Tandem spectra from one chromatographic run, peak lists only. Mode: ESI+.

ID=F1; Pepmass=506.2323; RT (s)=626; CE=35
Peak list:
- 89.0592(10)
- 133.0851(8)
- 155.1411(6)
- 174.8353(6)
- 246.9160(5)
- 354.6750(7)
- 506.2318(100)
//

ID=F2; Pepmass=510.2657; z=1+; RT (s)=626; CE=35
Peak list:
- 70.0646(52)
- 121.8730(24)
- 271.3208(24)
- 281.8489(22)
- 283.1735(42)
- 285.1548(27)
- 288.9003(21)
- 298.0652(25)
- 320.0928(24)
- 510.2667(100)
//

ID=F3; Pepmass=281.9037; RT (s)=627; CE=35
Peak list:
- 87.0434(36)
- 90.9762(100)
- 159.0888(41)
- 171.1830(36)
//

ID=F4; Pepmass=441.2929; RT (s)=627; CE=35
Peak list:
- 70.0648(12)
- 115.0745(11)
- 120.9027(14)
- 129.1015(26)
- 131.0523(13)
- 197.1021(17)
- 214.1300(14)
- 295.9443(13)
- 441.2923(100)
//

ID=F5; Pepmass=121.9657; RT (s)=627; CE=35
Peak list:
- 52.0619(94)
- 63.6145(91)
- 87.3853(84)
- 100.7290(100)
- 115.5058(98)
- 119.4990(91)
//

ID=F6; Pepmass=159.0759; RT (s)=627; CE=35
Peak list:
- 50.0381(20)
- 72.0441(24)
- 83.0600(66)
- 90.9762(38)
- 113.0704(57)
- 116.9813(21)
- 159.0758(100)
//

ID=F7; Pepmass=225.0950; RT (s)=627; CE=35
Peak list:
- 55.6362(14)
- 69.8677(15)
- 72.9260(14)
- 77.0912(17)
- 111.4937(16)
- 173.4594(62)
- 225.0949(100)
//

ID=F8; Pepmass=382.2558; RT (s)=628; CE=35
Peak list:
- 70.0648(64)
- 72.0012(26)
- 81.9003(33)
- 210.1997(28)
- 234.0359(31)
- 382.2556(100)
//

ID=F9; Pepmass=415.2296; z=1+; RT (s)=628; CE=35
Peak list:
- 90.0832(33)
- 104.0820(34)
- 129.1016(100)
- 149.1069(31)
- 155.0816(33)
- 179.0150(33)
- 300.9782(30)
- 305.6674(37)
- 415.2296(95)
//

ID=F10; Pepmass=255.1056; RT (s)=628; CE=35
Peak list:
- 132.9020(14)
- 214.8958(16)
- 225.0948(16)
- 233.1556(14)
- 255.1056(100)
//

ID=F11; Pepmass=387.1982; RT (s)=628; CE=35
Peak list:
- 70.0647(100)
- 127.0859(58)
- 143.9151(32)
- 271.3264(29)
- 370.1699(40)
//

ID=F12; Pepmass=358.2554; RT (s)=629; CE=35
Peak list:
- 70.0648(16)
- 72.0803(34)
- 75.9656(10)
- 79.9402(9)
- 80.0323(11)
- 103.0380(11)
- 114.1018(18)
- 144.8217(10)
- 206.0672(9)
- 217.9213(11)
- 358.2554(100)
//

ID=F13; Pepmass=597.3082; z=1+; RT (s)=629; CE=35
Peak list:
- 89.0593(13)
- 146.0545(10)
- 173.9538(8)
- 199.0708(10)
- 341.6936(9)
- 399.9276(9)
- 597.3083(100)
//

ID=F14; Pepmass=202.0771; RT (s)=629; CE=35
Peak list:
- 96.9100(4)
- 158.1722(3)
- 202.0769(100)
//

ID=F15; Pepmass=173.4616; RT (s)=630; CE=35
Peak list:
- 50.5085(49)
- 51.7426(51)
- 55.3010(50)
- 55.3260(47)
- 78.5793(50)
- 96.1502(56)
- 99.7617(55)
- 102.8619(49)
- 104.5180(49)
- 138.0422(52)
- 147.3243(59)
- 147.3339(64)
- 147.3425(87)
- 147.3518(80)
- 147.3605(100)
- 147.3799(60)
- 173.4579(78)
- 173.4651(76)
//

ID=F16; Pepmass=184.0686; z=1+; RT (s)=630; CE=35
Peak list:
- 58.0647(100)
- 102.0911(60)
- 146.1612(56)
- 178.2245(61)
//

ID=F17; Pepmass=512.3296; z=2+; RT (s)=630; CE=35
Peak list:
- 102.2621(6)
- 102.9129(6)
- 103.6888(7)
- 106.7010(6)
- 107.6878(7)
- 113.1534(6)
- 117.3453(7)
- 120.4059(7)
- 125.4187(8)
- 133.3871(8)
- 153.9067(9)
- 173.4537(9)
- 173.4612(49)
- 176.1799(9)
- 185.8129(9)
- 203.9057(9)
- 268.1387(12)
- 366.6615(11)
- 424.2471(11)
- 462.3869(12)
- 512.3286(100)
- 714.1619(11)
//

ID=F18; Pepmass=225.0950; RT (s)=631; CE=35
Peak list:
- 59.8216(21)
- 69.1279(21)
- 99.7085(22)
- 106.8334(22)
- 125.3564(25)
- 129.8638(23)
- 132.7706(21)
- 133.5078(19)
- 138.4079(18)
- 154.5556(23)
- 164.1220(21)
- 169.7358(24)
- 173.4639(100)
- 225.0949(80)
//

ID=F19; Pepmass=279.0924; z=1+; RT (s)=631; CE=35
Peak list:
- 74.9613(86)
- 81.8853(100)
- 91.0180(76)
- 133.1013(81)
- 218.9530(87)
//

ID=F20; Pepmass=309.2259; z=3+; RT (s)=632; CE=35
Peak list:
- 94.6668(8)
- 104.6126(11)
- 107.1767(14)
- 107.4608(10)
- 117.0900(12)
- 136.8607(13)
- 136.8712(14)
- 141.3768(13)
- 158.3498(14)
- 173.4600(100)
- 197.3972(16)
- 264.4076(17)
- 296.7788(17)
- 297.0463(18)
- 366.4886(18)
- 368.6245(17)
- 632.4176(24)
- 827.8528(19)
//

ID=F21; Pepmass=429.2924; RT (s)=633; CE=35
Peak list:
- 70.0647(19)
- 78.1130(11)
- 79.9935(10)
- 81.0638(12)
- 122.0779(12)
- 157.1068(12)
- 197.1021(13)
- 224.2270(14)
- 337.7466(13)
- 343.2120(13)
- 372.8431(12)
- 429.2919(100)
//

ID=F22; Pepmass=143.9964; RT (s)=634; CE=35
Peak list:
- 56.8951(99)
- 67.4304(90)
- 69.0490(100)
- 71.6772(87)
- 73.4530(99)
//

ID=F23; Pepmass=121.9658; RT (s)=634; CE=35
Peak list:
- 92.9607(78)
- 115.9641(100)
//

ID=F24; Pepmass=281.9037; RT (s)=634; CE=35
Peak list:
- 90.9761(100)
- 132.1219(82)
- 148.1130(64)
- 233.1938(77)
//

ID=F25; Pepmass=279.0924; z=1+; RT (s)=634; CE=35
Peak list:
- 62.9936(88)
- 64.9300(97)
- 68.0975(88)
- 93.0583(93)
- 98.0979(89)
- 141.1335(85)
- 146.0262(94)
- 226.1895(100)
//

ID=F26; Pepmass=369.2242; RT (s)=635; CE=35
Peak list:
- 70.0648(100)
- 72.0803(83)
- 94.0730(52)
- 129.1016(69)
- 129.9038(44)
- 164.9201(62)
- 221.8230(47)
- 259.9065(46)
- 271.0291(43)
//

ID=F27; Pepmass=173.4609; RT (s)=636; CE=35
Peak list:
- 50.0624(43)
- 61.1299(44)
- 93.4781(46)
- 127.7299(47)
- 143.8739(43)
- 147.3368(53)
- 147.3472(71)
- 147.3556(100)
- 147.3659(98)
- 147.3749(62)
- 173.4632(95)
//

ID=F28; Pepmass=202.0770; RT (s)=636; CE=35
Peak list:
- 70.9338(3)
- 129.0073(3)
- 134.1746(3)
- 202.0769(100)
//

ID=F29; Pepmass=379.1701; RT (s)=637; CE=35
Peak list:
- 65.9516(8)
- 70.0647(9)
- 89.0594(11)
- 92.0016(9)
- 167.0351(7)
- 325.8483(8)
- 379.1695(100)
//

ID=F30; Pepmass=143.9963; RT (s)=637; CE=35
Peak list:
- 55.9008(59)
- 67.0963(57)
- 69.9113(51)
- 73.9182(53)
- 86.9759(54)
- 98.0959(100)
- 122.1307(49)
//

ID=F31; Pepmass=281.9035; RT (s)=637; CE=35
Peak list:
- 90.9762(100)
- 124.0778(61)
- 131.8490(57)
- 158.1422(57)
- 200.1568(56)
- 279.6979(64)
//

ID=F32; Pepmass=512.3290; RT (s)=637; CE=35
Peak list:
- 70.0647(16)
- 72.0804(8)
- 112.1419(6)
- 135.9151(6)
- 170.8848(6)
- 195.8098(5)
- 211.1543(10)
- 268.1749(9)
- 273.2323(5)
- 481.0946(6)
- 512.3289(100)
//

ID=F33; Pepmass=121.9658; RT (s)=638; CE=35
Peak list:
- 57.0378(70)
- 82.0636(83)
- 91.0388(78)
- 94.0648(100)
//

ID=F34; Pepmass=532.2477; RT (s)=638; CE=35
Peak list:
- 73.9002(6)
- 92.0793(6)
- 175.1159(7)
- 208.9439(6)
- 250.2414(6)
- 276.0956(6)
- 301.9991(7)
- 319.1362(10)
- 532.2473(100)
//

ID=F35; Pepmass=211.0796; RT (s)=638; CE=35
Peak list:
- 54.6243(22)
- 58.0647(22)
- 66.1546(29)
- 73.1153(21)
- 77.3848(22)
- 87.6448(22)
- 96.2067(22)
- 118.9601(20)
- 147.3328(27)
- 147.3416(42)
- 147.3502(46)
- 147.3595(48)
- 147.3677(25)
- 147.3775(30)
- 173.4586(38)
- 173.4658(32)
- 211.0796(100)
//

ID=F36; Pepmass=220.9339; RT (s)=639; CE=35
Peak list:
- 55.9605(23)
- 58.0649(29)
- 62.0763(23)
- 63.0255(26)
- 66.8899(22)
- 69.9039(23)
- 71.0620(22)
- 90.9762(100)
//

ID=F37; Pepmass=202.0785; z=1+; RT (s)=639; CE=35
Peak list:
- 58.0650(3)
- 59.0727(3)
- 60.9345(3)
- 62.9892(3)
- 164.8797(3)
- 202.0769(100)
//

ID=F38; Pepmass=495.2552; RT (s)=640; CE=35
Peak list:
- 70.0647(33)
- 89.8678(10)
- 95.0341(10)
- 150.1290(10)
- 155.0810(13)
- 228.1335(39)
- 291.8032(21)
- 308.8073(12)
- 318.7913(38)
- 336.8022(17)
- 349.8344(14)
- 359.8181(13)
- 363.7887(15)
- 408.7890(12)
- 471.7948(25)
- 495.2551(100)
//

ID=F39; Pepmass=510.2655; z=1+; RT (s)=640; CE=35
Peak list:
- 70.0648(46)
- 77.0145(15)
- 86.0596(23)
- 99.9692(15)
- 123.9090(16)
- 127.0859(58)
- 155.0809(25)
- 258.2875(17)
- 306.1428(18)
- 373.1870(20)
- 493.2377(26)
- 510.2659(100)
//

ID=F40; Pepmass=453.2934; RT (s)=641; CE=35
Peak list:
- 70.0648(20)
- 89.9826(11)
- 92.8866(12)
- 122.9926(12)
- 127.0858(15)
- 142.0405(13)
- 253.8722(12)
- 308.2867(14)
- 453.2926(100)
//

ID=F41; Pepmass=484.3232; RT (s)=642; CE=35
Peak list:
- 70.0648(90)
- 275.7144(36)
- 295.8780(35)
- 348.2948(35)
- 356.1916(56)
- 420.7594(40)
- 467.2256(42)
- 484.3226(100)
//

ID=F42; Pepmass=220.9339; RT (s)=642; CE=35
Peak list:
- 63.8049(17)
- 68.8519(22)
- 70.0648(24)
- 73.6345(19)
- 75.2809(20)
- 83.3540(17)
- 84.1568(17)
- 90.9761(71)
- 91.8117(19)
- 107.0605(17)
- 107.3556(17)
- 173.4588(100)
//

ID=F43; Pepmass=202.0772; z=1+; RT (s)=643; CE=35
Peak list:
- 58.0647(4)
- 60.9225(4)
- 68.0683(3)
- 70.0648(8)
- 73.9418(3)
- 116.9697(4)
- 148.9922(4)
- 176.1306(3)
- 192.9467(3)
- 202.0769(100)
//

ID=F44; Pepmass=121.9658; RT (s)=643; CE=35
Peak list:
- 65.0774(67)
- 91.9389(62)
- 93.0568(100)
//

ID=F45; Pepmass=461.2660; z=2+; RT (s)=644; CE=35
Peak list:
- 100.1765(10)
- 102.5118(12)
- 111.1892(11)
- 131.8197(15)
- 173.4593(66)
- 199.2808(19)
- 268.1623(20)
- 346.0280(19)
- 461.2657(100)
- 559.3064(20)
- 591.3940(23)
- 824.4681(26)
- 834.7497(21)
//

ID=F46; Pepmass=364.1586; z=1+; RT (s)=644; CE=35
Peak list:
- 69.9675(9)
- 81.1132(8)
- 218.0660(11)
- 364.1584(100)
//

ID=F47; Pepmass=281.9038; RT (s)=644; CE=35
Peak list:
- 57.0854(23)
- 57.2734(25)
- 59.6345(31)
- 61.1524(23)
- 64.8694(32)
- 71.7082(22)
- 90.9762(40)
- 108.6645(31)
- 164.1076(24)
- 173.4559(58)
- 173.4651(100)
- 261.5380(24)
//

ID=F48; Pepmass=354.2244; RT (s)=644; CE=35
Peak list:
- 70.0647(95)
- 70.2739(28)
- 96.8478(28)
- 97.6574(32)
- 109.4096(32)
- 112.0863(28)
- 147.3385(39)
- 147.3492(42)
- 147.3577(65)
- 147.3684(35)
- 147.3765(50)
- 153.5577(26)
- 163.2158(30)
- 173.4605(63)
- 191.7062(30)
- 242.3442(31)
- 354.2238(100)
//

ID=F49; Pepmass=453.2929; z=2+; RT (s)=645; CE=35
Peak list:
- 97.4406(5)
- 99.4132(7)
- 100.6889(5)
- 101.9005(7)
- 102.9462(6)
- 106.7845(8)
- 116.0621(6)
- 117.9096(7)
- 124.5970(7)
- 152.0598(8)
- 155.0697(9)
- 173.4546(15)
- 173.4644(58)
- 174.2040(10)
- 177.1689(9)
- 180.5714(10)
- 246.0870(9)
- 253.6839(8)
- 391.1295(9)
- 393.2267(10)
- 453.2921(100)
- 864.2515(12)
//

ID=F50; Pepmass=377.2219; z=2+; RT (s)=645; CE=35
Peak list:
- 84.4036(28)
- 84.5428(25)
- 86.0595(54)
- 89.9831(24)
- 92.5769(29)
- 96.1621(26)
- 96.5704(27)
- 104.4899(30)
- 105.5205(30)
- 125.3964(52)
- 135.0987(39)
- 141.9493(39)
- 147.3412(46)
- 147.3517(59)
- 147.3611(77)
- 147.3713(61)
- 147.3808(34)
- 157.3443(36)
- 168.2650(48)
- 173.4583(86)
- 305.0332(52)
- 377.2214(100)
- 437.2159(58)
- 640.3870(86)
- 643.4728(50)
- 721.0450(58)
//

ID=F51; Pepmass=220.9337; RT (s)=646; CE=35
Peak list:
- 55.9653(24)
- 63.0844(22)
- 72.0833(21)
- 90.0257(27)
- 90.9763(100)
//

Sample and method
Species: Homo sapiens
Instrument: Obitrap ID-X Tribrid
Material: tibial bone
Clinical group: deceased body donor
Decomposition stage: Skeletonised
Time: 834 days post-mortem
Method: HILIC, positive ESI, metabolomics
Title: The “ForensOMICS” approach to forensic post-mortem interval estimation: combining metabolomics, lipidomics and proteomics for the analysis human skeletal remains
